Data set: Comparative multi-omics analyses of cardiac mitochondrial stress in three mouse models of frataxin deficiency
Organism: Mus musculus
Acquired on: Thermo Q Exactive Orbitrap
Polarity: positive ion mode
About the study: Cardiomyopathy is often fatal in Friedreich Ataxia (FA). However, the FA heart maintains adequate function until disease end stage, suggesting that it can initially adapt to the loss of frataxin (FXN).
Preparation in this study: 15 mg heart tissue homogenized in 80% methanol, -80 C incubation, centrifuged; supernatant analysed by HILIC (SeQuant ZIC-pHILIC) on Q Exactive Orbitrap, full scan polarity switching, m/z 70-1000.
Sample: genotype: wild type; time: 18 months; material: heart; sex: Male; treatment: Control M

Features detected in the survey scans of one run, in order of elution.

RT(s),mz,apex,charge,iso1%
556,172.133,3.8e4,-,-
556,178.072,3.8e4,-,-
556,245.043,3.3e4,-,-
556,261.101,3.2e4,-,-
556,168.052,3.0e4,-,-
558,147.077,1.1e5,-,-
558,203.103,9.8e4,-,-
558,135.055,9.3e4,-,-
558,302.095,8.4e4,-,-
558,84.081,8.0e4,-,-
558,99.055,7.6e4,-,-
558,417.150,6.5e4,-,-
558,158.081,5.8e4,-,-
558,324.076,4.9e4,-,-
558,159.100,4.5e4,-,-
558,128.082,4.0e4,-,-
558,334.128,3.6e4,-,-
558,218.154,3.5e4,-,-
558,101.107,3.3e4,-,-
558,331.002,3.1e4,-,-
558,114.111,3.0e4,-,-
558,94.065,2.7e4,-,-
559,197.090,1.4e5,-,-
559,318.072,6.2e4,-,-
559,94.053,4.2e4,-,-
559,260.044,3.8e4,-,-
559,96.064,3.1e4,-,-
559,163.087,3.0e4,-,-
560,226.073,5.5e4,-,-
560,376.031,4.2e4,-,-
560,188.092,3.5e4,-,-
560,250.051,3.4e4,-,-
560,130.123,3.3e4,-,-
560,195.088,3.3e4,-,-
560,141.139,3.0e4,-,-
561,255.155,1.2e5,-,-
561,254.997,4.4e4,-,-
561,277.089,3.6e4,-,-
561,164.082,3.5e4,-,-
561,361.004,3.3e4,-,-
563,109.076,1.6e5,-,-
563,298.046,1.3e5,-,-
563,192.087,6.5e4,-,-
563,191.164,4.2e4,-,-
563,162.087,3.6e4,-,-
563,219.072,3.3e4,-,-
563,257.019,3.1e4,-,-
563,123.040,2.8e4,-,-
564,194.103,3.0e5,-,-
564,248.149,1.8e5,-,-
564,205.127,1.6e5,-,-
564,232.154,5.5e4,-,-
564,277.137,4.4e4,-,-
565,203.015,1.0e5,-,-
565,282.068,8.0e4,-,-
565,281.030,7.8e4,-,-
565,297.007,5.4e4,-,-
565,157.097,3.8e4,-,-
565,146.060,3.4e4,-,-
565,183.033,3.2e4,-,-
565,156.066,2.8e4,-,-
567,165.066,3.6e4,-,-
567,198.168,3.2e4,-,-
568,284.134,3.9e5,1,11
568,258.110,2.0e5,-,-
568,205.068,7.4e4,-,-
568,279.001,6.0e4,-,-
568,134.118,5.0e4,-,-
568,265.077,4.6e4,-,-
568,150.113,4.1e4,-,-
568,320.028,3.1e4,-,-
568,186.113,2.9e4,-,-
568,833.241,2.8e4,-,-
569,127.050,1.5e5,-,-
569,174.113,1.1e5,-,-
569,117.066,9.6e4,-,-
569,176.139,9.5e4,-,-
569,239.019,7.8e4,-,-
569,186.034,5.8e4,-,-
569,170.048,5.6e4,-,-
569,179.995,5.0e4,-,-
569,422.159,3.8e4,-,-
569,184.003,2.9e4,-,-
569,231.098,2.7e4,-,-
569,186.995,2.7e4,-,-
570,144.982,1.2e5,-,-
570,180.978,7.2e4,-,-
570,281.055,5.3e4,-,-
570,164.136,5.2e4,-,-
570,306.116,4.8e4,-,-
570,107.967,4.7e4,-,-
570,364.017,4.3e4,-,-
570,106.090,3.7e4,-,-
570,98.060,3.7e4,-,-
572,385.129,1.2e5,-,-
572,203.139,1.0e5,-,-
572,140.082,5.1e4,-,-
572,199.108,3.5e4,-,-
573,262.982,1.5e5,-,-
573,223.009,4.3e4,-,-
573,148.994,2.9e4,-,-
573,322.006,2.9e4,-,-
576,177.087,4.0e4,-,-
576,416.373,3.4e4,-,-
576,202.108,3.0e4,-,-
576,420.971,2.7e4,-,-
577,128.953,1.4e5,-,-
577,206.102,6.1e4,-,-
577,227.007,5.9e4,-,-
577,162.076,5.1e4,-,-
577,379.994,4.8e4,-,-
577,338.968,3.5e4,-,-
577,344.984,3.4e4,-,-
578,183.044,3.5e5,-,-
578,107.090,2.2e5,-,-
578,194.118,2.1e5,-,-
578,188.035,7.7e4,-,-
578,127.087,7.1e4,-,-
578,152.082,6.9e4,-,-
578,288.192,6.0e4,-,-
578,198.209,4.4e4,-,-
578,210.017,3.4e4,-,-
578,157.109,3.1e4,-,-
578,210.113,2.8e4,-,-
579,197.059,3.9e5,1,7
579,168.077,3.4e5,-,-
579,88.076,2.6e5,-,-
579,129.066,1.5e5,-,-
579,206.028,1.3e5,-,-
579,122.547,5.4e4,-,-
579,247.140,5.3e4,-,-
579,154.086,4.5e4,-,-
579,100.039,4.4e4,-,-
579,290.160,4.4e4,-,-
579,199.072,3.3e4,-,-
579,237.170,2.7e4,-,-
579,210.076,2.7e4,-,-
581,171.113,3.7e5,1,10
581,234.077,1.9e5,-,-
581,148.097,1.5e5,-,-
581,219.041,1.0e5,-,-
581,122.078,9.0e4,-,-
581,131.163,7.4e4,-,-
581,276.063,7.2e4,-,-
581,241.023,4.6e4,-,-
581,174.088,3.8e4,-,-
581,149.027,3.4e4,-,-
581,263.074,3.2e4,-,-
581,193.002,3.2e4,-,-
581,276.033,3.1e4,-,-
581,235.154,2.8e4,-,-
581,148.061,2.7e4,-,-
581,308.091,2.7e4,-,-
582,254.081,2.6e5,-,-
582,787.168,1.7e5,1,32
582,808.147,1.3e5,1,32
582,279.039,1.0e5,-,-
582,824.112,5.5e4,-,-
582,273.108,4.6e4,-,-
582,237.054,4.4e4,-,-
582,138.022,3.6e4,-,-
582,830.126,3.1e4,-,-
582,162.066,2.7e4,-,-
583,210.097,1.9e5,-,-
583,262.114,3.9e4,-,-
585,263.061,1.1e5,-,-
585,131.118,7.9e4,-,-
585,83.062,7.7e4,-,-
585,369.224,5.9e4,-,-
585,150.078,5.3e4,-,-
585,198.089,4.8e4,-,-
585,145.097,4.4e4,-,-
585,239.139,4.1e4,-,-
585,167.093,2.9e4,-,-
585,151.050,2.7e4,-,-
586,230.140,1.1e5,-,-
586,372.084,9.3e4,-,-
586,320.065,9.3e4,-,-
586,205.118,5.3e4,-,-
586,200.103,5.0e4,-,-
586,207.124,4.2e4,-,-
586,164.092,4.0e4,-,-
586,217.107,3.6e4,-,-
586,198.113,3.1e4,-,-
586,277.201,2.8e4,-,-
587,176.041,2.4e5,-,-
587,356.078,1.5e5,-,-
587,340.101,1.1e5,-,-
587,157.134,7.5e4,-,-
587,153.139,4.8e4,-,-
587,113.035,3.5e4,-,-
588,296.066,1.3e5,-,-
588,115.095,9.2e4,-,-
588,227.061,7.6e4,-,-
588,207.081,6.5e4,-,-
590,542.232,3.4e5,-,-
590,411.161,2.3e5,-,-
590,342.120,9.2e4,-,-
590,164.144,8.2e4,-,-
590,221.019,5.6e4,-,-
591,258.121,1.9e5,-,-
591,361.114,1.6e5,-,-
591,417.201,1.1e5,-,-
591,212.034,7.9e4,-,-
591,536.165,6.5e4,-,-
591,269.107,5.3e4,-,-
591,301.093,4.9e4,-,-
592,547.252,2.1e5,-,-
592,432.162,1.5e5,-,-
592,150.055,1.3e5,-,-
592,259.107,1.1e5,-,-
593,678.337,3.5e5,-,-
593,184.073,3.4e5,-,-
593,809.406,3.0e5,-,-
593,563.232,2.2e5,-,-
593,515.213,1.9e5,-,-
593,114.055,1.3e5,-,-
593,782.387,1.3e5,-,-
595,132.109,3.2e5,-,-
595,72.081,1.4e5,-,-
595,168.123,1.2e5,-,-
596,852.959,4.0e5,1,51
596,177.075,1.7e5,-,-
596,416.185,1.7e5,-,-
596,214.067,1.5e5,-,-
596,237.083,1.4e5,-,-
596,87.055,1.2e5,-,-
596,588.110,7.9e4,-,-
596,915.974,7.3e4,-,-
596,806.398,7.0e4,-,-
597,255.094,3.5e5,-,-
597,132.446,3.1e5,-,-
597,263.127,3.0e5,-,-
597,787.925,2.4e5,-,-
597,798.413,1.5e5,-,-
598,919.495,2.3e5,-,-
598,578.416,1.9e5,-,-
598,216.585,8.1e4,-,-
598,94.053,4.6e4,-,-
599,984.028,3.1e5,-,-
599,126.055,2.7e5,-,-
599,170.033,2.3e5,-,-
599,213.142,2.0e5,-,-
599,155.062,1.8e5,-,-
599,789.428,7.1e4,-,-
599,89.071,6.0e4,-,-
599,72.927,3.7e4,-,-
601,266.154,5.3e4,-,-
602,263.165,3.5e5,-,-
602,230.045,2.5e5,-,-
602,721.890,7.7e4,-,-
602,798.914,7.3e4,-,-
603,853.459,2.9e5,-,-
603,547.268,2.4e5,-,-
603,115.086,1.5e5,-,-
603,188.102,1.4e5,-,-
603,985.030,8.7e4,-,-
603,658.359,7.8e4,-,-
603,276.077,6.7e4,-,-
603,241.227,6.5e4,-,-
603,230.079,6.2e4,-,-
604,675.327,2.0e5,-,-
604,395.219,2.0e5,-,-
604,245.136,1.9e5,-,-
604,758.221,1.6e5,-,-
604,863.948,1.6e5,-,-
604,86.071,1.4e5,-,-
604,286.132,5.8e4,-,-
605,132.110,3.1e5,-,-
605,984.529,2.5e5,-,-
605,263.169,1.5e5,-,-
605,390.141,5.2e4,-,-
606,132.048,3.1e5,-,-
606,492.235,1.4e5,-,-
606,169.079,1.3e5,-,-
608,112.051,3.9e5,-,-
608,102.066,2.7e5,-,-
608,376.176,2.6e5,-,-
608,623.304,2.4e5,-,-
609,127.032,2.4e5,-,-
609,184.090,1.9e5,-,-
609,732.878,1.6e5,-,-
609,127.062,1.1e5,-,-
609,685.202,5.2e4,-,-
610,249.156,3.8e5,-,-
610,91.052,1.3e5,-,-
610,201.117,1.2e5,-,-
610,139.123,1.1e5,-,-
610,679.338,1.0e5,-,-
610,832.240,4.3e4,-,-
610,277.201,3.0e4,-,-
611,190.130,3.5e5,-,-
611,325.154,1.1e5,-,-
613,114.062,3.9e5,-,-
613,456.162,1.1e5,-,-
613,213.160,1.0e5,-,-
613,143.082,9.9e4,-,-
613,72.081,9.3e4,-,-
614,383.147,4.0e5,1,10
614,128.045,2.2e5,-,-
614,176.041,1.3e5,-,-
614,590.254,1.1e5,-,-
614,459.184,1.1e5,-,-
614,152.082,9.2e4,-,-
614,186.185,8.8e4,-,-
614,247.129,8.2e4,-,-
614,307.110,7.8e4,-,-
614,163.050,7.2e4,-,-
614,366.117,3.6e4,-,-
615,481.167,2.3e5,-,-
615,195.032,2.2e5,-,-
615,400.109,1.5e5,-,-
615,272.017,1.4e5,-,-
615,130.087,1.4e5,-,-
615,213.072,1.2e5,-,-
615,115.095,1.2e5,-,-
615,229.050,1.1e5,-,-
615,207.078,1.0e5,-,-
615,180.087,1.0e5,-,-
615,254.045,9.1e4,-,-
615,457.168,8.9e4,-,-
615,238.067,8.4e4,-,-
615,97.076,8.2e4,-,-
615,177.123,8.2e4,-,-
615,309.069,7.7e4,-,-
615,244.061,7.5e4,-,-
615,199.039,7.5e4,-,-
615,85.028,6.3e4,-,-
615,760.220,6.2e4,-,-
615,277.162,5.8e4,-,-
616,215.223,3.4e5,-,-
616,158.165,3.3e5,-,-
616,140.011,3.2e5,-,-
616,287.146,2.1e5,-,-
616,291.022,2.0e5,-,-
616,139.018,1.8e5,-,-
616,160.133,1.7e5,-,-
616,173.021,1.6e5,-,-
616,230.027,1.4e5,-,-
616,208.075,1.3e5,-,-
616,336.105,1.1e5,-,-
616,268.051,9.3e4,-,-
616,258.076,9.2e4,-,-
616,185.021,9.2e4,-,-
616,194.085,8.8e4,-,-
616,358.197,8.7e4,-,-
616,248.149,8.6e4,-,-
616,228.054,8.4e4,-,-
616,164.067,7.6e4,-,-
616,159.157,7.6e4,-,-
616,183.062,7.2e4,-,-
616,140.082,7.0e4,-,-
616,168.066,6.7e4,-,-
616,203.114,6.5e4,-,-
617,227.223,1.6e5,-,-
617,234.077,1.3e5,-,-
617,162.076,1.0e5,-,-
617,203.223,9.8e4,-,-
617,227.061,9.2e4,-,-
617,109.076,7.6e4,-,-
617,185.056,7.5e4,-,-
617,116.107,7.1e4,-,-
617,126.103,6.6e4,-,-
617,513.126,6.1e4,-,-
617,222.005,5.7e4,-,-
617,184.046,4.6e4,-,-
619,356.077,2.4e5,-,-
619,169.986,1.9e5,-,-
619,185.165,1.0e5,-,-
619,355.110,9.8e4,-,-
619,172.097,8.7e4,-,-
619,337.100,7.1e4,-,-
619,148.078,5.9e4,-,-
619,124.024,5.6e4,-,-
619,164.092,4.0e4,-,-
620,157.074,2.6e5,-,-
620,246.181,2.5e5,-,-
620,229.155,2.4e5,-,-
620,189.123,1.2e5,-,-
620,153.033,1.1e5,-,-
620,154.005,8.7e4,-,-
620,98.984,8.7e4,-,-
620,186.034,8.4e4,-,-
620,322.107,8.3e4,-,-
620,348.070,7.8e4,-,-
620,245.080,6.4e4,-,-
620,119.061,6.3e4,-,-
620,191.103,5.9e4,-,-
620,143.118,5.9e4,-,-
620,237.038,5.6e4,-,-
620,252.144,5.6e4,-,-
620,169.097,5.6e4,-,-
620,112.087,5.6e4,-,-
620,165.113,5.4e4,-,-
620,129.138,5.3e4,-,-
620,157.097,5.3e4,-,-
620,114.074,5.2e4,-,-
620,160.097,5.1e4,-,-
620,163.075,5.1e4,-,-
620,182.092,4.9e4,-,-
